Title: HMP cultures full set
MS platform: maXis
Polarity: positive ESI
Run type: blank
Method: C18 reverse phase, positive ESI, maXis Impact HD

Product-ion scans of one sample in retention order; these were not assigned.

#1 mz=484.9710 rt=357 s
101.0339 1
129.0231 1
175.9971 1
180.0613 2
206.9827 2
217.8467 2
224.9798 1
225.9752 3
251.0752 1
258.0250 2
260.9623 2
268.9089 1
300.9833 2
301.9805 2
339.9256 1
356.9467 2
468.0039 1
484.9713 100

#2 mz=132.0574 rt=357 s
86.0633 100
87.0663 6
87.9716 8
105.9709 4
110.9828 6
119.9869 12
121.1407 10
127.8931 5
127.9774 7
132.0585 42

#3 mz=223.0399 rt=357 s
120.0379 100
121.0411 8
125.9874 8
129.0580 12
157.9278 9
164.0205 8
181.0712 5
200.9945 5
205.0426 5

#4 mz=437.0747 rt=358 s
88.0692 6
132.9506 4
136.0289 17
137.0307 6
159.9464 4
203.0404 100
204.0325 5
206.0469 6
207.0502 15
235.0295 4
244.0461 7
254.0765 5
260.0177 5
261.0830 5
288.7251 6
346.0514 6
348.7069 5
406.9291 5

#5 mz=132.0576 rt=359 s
83.9660 5
86.0627 100
87.0666 7
87.9712 7
90.8683 9
90.9095 4
97.9747 10
103.0196 9
110.9796 8
115.9231 6
132.0593 64

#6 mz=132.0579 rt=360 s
85.5316 4
86.0633 100
99.4748 16
100.4788 6
110.9803 6
117.4807 5
132.0548 25

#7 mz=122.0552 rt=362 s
77.0086 9
79.0233 10
103.0168 7
104.0215 4
105.0329 100
106.0341 14
122.0545 33

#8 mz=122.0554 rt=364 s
79.0323 3
87.9894 6
99.9126 3
103.0185 10
105.0323 100
106.0355 7
106.9272 2
122.0547 26

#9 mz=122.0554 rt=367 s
105.0330 100
106.0364 13
122.0557 23

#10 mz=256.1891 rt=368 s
89.0237 7
110.0334 13
125.9239 6
130.0406 5
133.9448 10
143.0378 11
163.0757 8
167.0909 6
173.9239 6
195.0680 6
215.8263 6
220.0746 5
229.1731 8
233.8187 5
233.9572 7
238.0531 3
256.1898 100

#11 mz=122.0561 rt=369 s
79.0236 12
98.9523 6
103.0192 11
105.0340 100
106.0408 3
122.0563 19

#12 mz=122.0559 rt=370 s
79.0257 5
103.0194 21
105.0342 100
106.0372 6
122.0570 23

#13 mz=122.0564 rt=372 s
77.0100 3
79.0235 6
105.0342 100
106.0345 3
122.0573 39

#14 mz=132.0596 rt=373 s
86.0649 100
87.0632 4
107.0253 3
108.9904 12
111.9800 7
113.9195 3
132.0586 23

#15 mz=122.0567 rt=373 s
103.0148 6
104.8881 11
105.0341 100
106.0369 7
122.0565 38

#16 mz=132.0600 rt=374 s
86.0636 100
87.0678 19
92.9160 6
96.9742 7
97.9735 8
108.9804 12
114.0511 5
115.9243 10
124.0373 7
132.0592 52

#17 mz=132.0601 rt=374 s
83.9669 13
86.0657 100
87.0692 8
88.9701 7
89.0273 7
96.9765 8
106.9828 9
107.9781 11
114.0532 8
115.9346 8
115.9982 6
117.9258 8
117.9949 9
132.0599 99

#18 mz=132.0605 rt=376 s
74.9959 4
86.0658 100
96.9764 4
108.9826 12
132.0600 39

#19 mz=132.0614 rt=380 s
74.9017 7
75.0710 4
86.0651 100
87.0666 9
96.9805 5
105.9777 6
110.8750 5
132.0612 27

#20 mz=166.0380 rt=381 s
93.0376 10
100.0872 12
107.0145 8
120.0442 100
120.0817 6
120.9926 11
123.9985 7
124.0492 13
125.9466 13
131.0052 6
132.0187 7
139.0851 14
149.0159 13
161.9334 12
166.0393 64

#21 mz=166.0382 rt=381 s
84.9285 5
102.9284 4
120.0433 100
121.0536 8
125.9476 5
131.0094 8
149.0148 4
149.0537 3
166.0388 43

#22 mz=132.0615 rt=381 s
86.0652 100
87.0695 5
88.0051 9
96.9799 11
100.9752 10
104.0168 6
132.0631 29

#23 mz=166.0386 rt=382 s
77.0115 3
84.9286 5
96.8897 6
103.0192 6
119.9304 4
119.9873 7
120.0173 4
120.0421 100
120.9447 4
121.0453 5
122.0351 3
125.9460 7
131.0085 4
149.0200 3
150.0124 5
166.0380 32

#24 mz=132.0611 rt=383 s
86.0651 100
86.9939 7
103.0183 7
113.9210 6
115.9278 7
116.9303 6
132.0636 27

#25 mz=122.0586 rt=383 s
79.0214 12
103.0232 4
105.0352 100
106.0407 5
122.0569 15

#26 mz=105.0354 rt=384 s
79.0184 4
103.0137 11
105.0349 100

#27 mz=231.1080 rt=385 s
82.9107 9
86.0644 100
86.9417 5
87.0109 11
87.0662 10
107.0175 9
137.0472 7
138.0515 6
142.0816 8
148.9147 6
185.1094 14
187.0897 7
215.0624 9

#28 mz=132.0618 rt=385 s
86.0174 5
86.0660 100
87.0683 10
93.0097 3
96.9787 5
114.9845 7
115.9270 3
116.9381 5
119.8971 6
132.0615 55

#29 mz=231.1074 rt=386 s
86.0651 100
87.0696 12
118.0508 12
132.0471 7
182.0526 8
191.0601 4
212.0239 7
231.1055 16

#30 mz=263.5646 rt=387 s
84.0142 100
86.0702 16
93.0379 11
98.0300 28
102.0199 31
110.0359 27
125.0598 11
137.0622 16
141.0242 18
156.0309 10
157.0926 10
168.0651 12
196.0585 13
209.0441 10
217.0397 13
234.0620 12
245.0512 10
252.1031 10

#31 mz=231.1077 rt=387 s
86.0651 100
87.0700 8
92.9977 5
114.0597 11
118.0473 11
126.0029 5
159.0475 6
184.0093 9
185.1145 6
231.1084 34

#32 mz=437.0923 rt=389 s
120.0087 6
120.0418 5
133.0252 10
136.0344 55
162.8579 6
185.0454 11
185.0773 10
203.0049 7
203.0484 100
205.0226 6
207.0471 17
208.0528 11
228.0732 6
235.0428 6
254.0756 9
260.0283 5
267.0389 6
280.0303 6

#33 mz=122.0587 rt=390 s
79.0252 4
103.0203 4
105.0056 5
105.0358 100
106.0166 4
106.0395 20
122.0592 46

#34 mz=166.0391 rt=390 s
75.0084 7
84.9293 4
91.0252 6
103.0206 19
105.0064 3
107.0126 7
120.0435 100
121.0472 19
124.0503 5
130.0295 3
131.0065 7
149.0137 7
163.0175 5
166.0408 34

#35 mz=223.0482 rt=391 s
80.0152 8
89.0114 8
114.9134 10
119.0356 8
120.0194 9
120.0428 100
121.0475 8
123.0760 7
128.0497 8
143.0774 8
153.9142 7
155.9317 7
159.0209 7
163.0310 7
178.0299 15
205.9818 7
211.0014 7
223.0472 8

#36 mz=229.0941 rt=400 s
86.0680 100
104.0173 66
144.0453 70
173.9283 34
181.0368 72
181.9278 45
183.0954 40
186.8744 45
186.9299 38
211.0746 49
212.0570 55
213.1004 43

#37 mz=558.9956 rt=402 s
87.0148 1
175.0581 1
223.0090 5
223.0510 1
224.9858 2
225.0069 2
227.9798 1
232.9433 1
244.9734 1
285.9420 2
300.9925 2
301.1311 4
302.9435 1
355.9818 1
356.9724 1
357.9832 2
373.0109 4
558.9957 100

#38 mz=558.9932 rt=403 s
210.9393 6
224.9835 6
225.0003 8
227.0041 8
301.1387 9
327.0725 6
354.6511 7
360.1018 7
370.8486 6
371.0106 7
373.0012 10
375.1212 6
380.9875 6
391.1486 7
463.7426 8
541.7962 6
556.9907 6
558.9954 100

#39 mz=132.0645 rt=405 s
86.0056 6
86.0680 100
87.0723 12
105.9774 4
108.9824 6
110.9868 5
115.9262 5
116.9377 3
119.9207 4
132.0651 22

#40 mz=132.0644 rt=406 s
74.9137 4
86.0471 6
86.0674 100
87.0660 9
96.9827 11
108.9838 5
110.9829 5
111.9876 6
116.9340 3
132.0641 63

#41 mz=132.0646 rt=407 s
86.0669 100
87.0711 7
102.9101 6
105.9809 7
111.9827 10
115.9256 11
126.9214 5
132.0648 67

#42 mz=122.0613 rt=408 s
97.9702 4
104.9949 8
105.0384 100
106.0414 10
122.0610 47

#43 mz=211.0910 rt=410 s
86.0647 12
97.0315 7
98.0240 9
114.0583 9
138.0896 12
157.0205 10
165.1025 10
167.0998 6
168.0942 10
183.1042 6
211.0890 100

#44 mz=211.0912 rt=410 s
86.0690 7
114.0569 5
125.9486 8
129.0224 10
138.0914 13
139.0931 5
154.0383 13
183.0974 7
184.1188 12
191.9313 10
211.0912 100

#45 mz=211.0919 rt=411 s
86.0686 19
98.0321 3
114.0463 6
114.0591 7
126.9456 3
130.9447 3
153.0248 4
153.0610 3
154.0312 3
165.0996 6
195.0255 5
211.0906 100

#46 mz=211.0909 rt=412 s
86.0663 14
95.0522 6
114.0576 7
121.0399 10
131.0156 7
138.0912 7
151.0527 7
154.0364 13
155.0396 4
175.0715 7
183.1107 6
185.1070 7
195.0678 7
211.0896 100

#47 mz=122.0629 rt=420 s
79.0230 3
105.0158 4
105.0392 100
106.0192 3
106.0428 14
109.9844 6
122.0623 36

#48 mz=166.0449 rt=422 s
93.0449 3
94.0359 2
103.0259 4
107.0173 2
120.0476 100
121.0506 12
124.0533 2
131.0134 7
149.0231 5
166.0461 39

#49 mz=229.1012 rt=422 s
86.0697 97
116.0464 6
118.0517 10
133.0261 7
157.0401 6
165.1249 8
181.0500 3
181.9051 4
183.1072 13
185.1241 6
186.9351 7
194.9106 6
211.0538 4
229.1034 100

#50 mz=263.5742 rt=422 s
84.0168 69
85.0227 14
86.0685 19
87.0751 11
98.0299 14
110.0395 100
138.0186 14
141.0277 15
156.0387 19
199.0685 10
209.0522 12
227.0628 38
229.8605 15
235.0828 11
241.0434 10
244.0815 10
247.0146 13
249.9226 10

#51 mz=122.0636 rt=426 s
105.0401 100
106.0418 11
122.0619 20

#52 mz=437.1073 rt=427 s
98.0653 7
107.0201 14
114.0235 7
130.9766 6
136.0387 30
201.9069 8
203.0544 100
204.0561 17
204.0862 7
207.0659 16
222.9751 8
227.0528 7
235.0558 12
235.1742 7
253.0702 9
276.0034 7
303.0875 16
330.1106 9

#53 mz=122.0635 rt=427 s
79.0280 4
80.0306 3
83.0329 2
105.0398 100
106.0444 13
122.0638 18

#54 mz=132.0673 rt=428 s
86.0690 100
87.9751 8
88.9758 5
93.9184 3
96.9906 3
97.9799 9
115.9305 4
132.0667 26

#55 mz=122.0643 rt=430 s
103.0272 4
105.0396 100
106.0458 10
122.0633 45

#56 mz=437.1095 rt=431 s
87.0211 4
116.0396 4
135.9923 6
136.0373 17
137.0438 5
175.0675 6
183.1016 5
193.0377 7
203.0549 100
207.0641 14
208.0688 5
247.9089 4
258.0990 5
267.0699 4
285.7731 4
295.0836 4
298.7879 4
421.0757 5

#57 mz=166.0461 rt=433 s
107.0165 3
120.0491 100
121.0505 13
124.0533 4
131.0109 4
166.0485 10

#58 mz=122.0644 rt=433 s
79.0290 4
82.0374 8
103.0244 5
105.0400 100
106.0435 12
122.0646 22

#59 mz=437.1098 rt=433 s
91.0260 8
102.8954 10
117.0223 8
129.0694 7
136.0427 29
172.0175 10
197.0592 7
203.0578 100
204.0612 16
207.0731 8
212.0490 12
272.1153 9
297.1174 8
312.8320 7
318.0388 10
418.0206 7
435.1361 9
435.2435 15

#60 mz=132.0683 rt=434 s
86.0692 100
87.0495 6
97.9820 8
105.9847 8
117.9303 5
119.9943 7

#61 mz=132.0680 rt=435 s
85.0196 3
86.0696 100
87.0727 13
87.9777 10
105.9855 4
106.9849 5
115.9293 3
121.9320 3
132.0690 32

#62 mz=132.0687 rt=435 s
86.0700 100
87.9743 5
92.9225 4
97.9771 5
98.9777 6
132.0650 31

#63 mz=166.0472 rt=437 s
93.0412 5
103.0262 10
120.0495 100
121.0574 3
131.0145 10
150.0237 3
166.0484 23

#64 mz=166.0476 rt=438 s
93.0422 5
103.0272 12
120.0502 100
121.0544 4
121.0713 4
122.0531 2
122.0704 3
124.0564 3
131.0106 2
139.0155 2
147.9158 3
149.0258 5
166.0483 21

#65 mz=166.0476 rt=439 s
79.0280 4
84.9344 7
91.0295 3
103.0068 3
103.0244 15
104.0291 4
107.0229 4
108.0122 4
120.0510 100
121.0525 18
125.9330 4
131.0125 5
148.0098 3
156.9182 3
166.0487 21

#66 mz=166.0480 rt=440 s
74.9999 4
83.0370 3
103.0229 3
107.0194 5
119.0404 5
120.0177 4
120.0499 100
120.0754 4
121.0517 4
131.0160 7
136.0607 4
139.0890 4
149.0245 11
166.0475 29

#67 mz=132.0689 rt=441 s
74.9140 10
86.0712 100
87.0754 7
89.8794 7
107.9843 7
117.9374 8
132.0696 37

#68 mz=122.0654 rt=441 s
79.0309 4
79.9626 5
103.0267 3
105.0402 100
106.0466 11
122.0660 26

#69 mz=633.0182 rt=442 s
167.0206 2
223.0150 5
224.9974 4
225.9890 3
280.9903 3
284.9526 4
285.9293 2
286.9696 2
299.0047 2
300.9913 2
354.9918 3
355.9890 4
356.9961 5
358.9458 2
371.0226 3
373.0352 4
604.7825 2
633.0190 100

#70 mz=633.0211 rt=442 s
149.0213 1
224.0220 3
250.9077 2
269.9207 1
297.0154 2
298.0166 2
299.0230 3
300.0056 3
300.9988 2
354.9946 3
356.9935 2
371.0262 2
372.0412 2
373.0201 2
374.0280 2
431.9936 2
448.0435 2
633.0187 100

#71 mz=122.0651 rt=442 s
83.0337 4
92.0807 6
98.9077 10
103.0263 7
105.0401 100
106.0434 6
122.0651 21

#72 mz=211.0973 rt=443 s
86.0682 16
98.0330 7
153.0426 9
155.1164 14
167.0217 6
184.1228 11
211.0981 100

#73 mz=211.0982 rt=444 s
80.0256 13
86.0708 12
107.9049 7
138.0980 8
150.0651 7
154.0391 12
155.1154 5
176.0350 7
183.1056 7
188.9185 9
193.0873 13
196.0349 7
211.0972 100

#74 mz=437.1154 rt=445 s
91.0309 5
102.0289 6
115.9374 6
136.0434 22
185.0483 5
191.0358 5
203.0204 10
203.0582 100
204.0615 10
207.0604 6
209.0601 5
214.9780 5
324.1680 5
353.7459 6
366.0846 6
376.0966 5
435.1134 5
437.1205 8
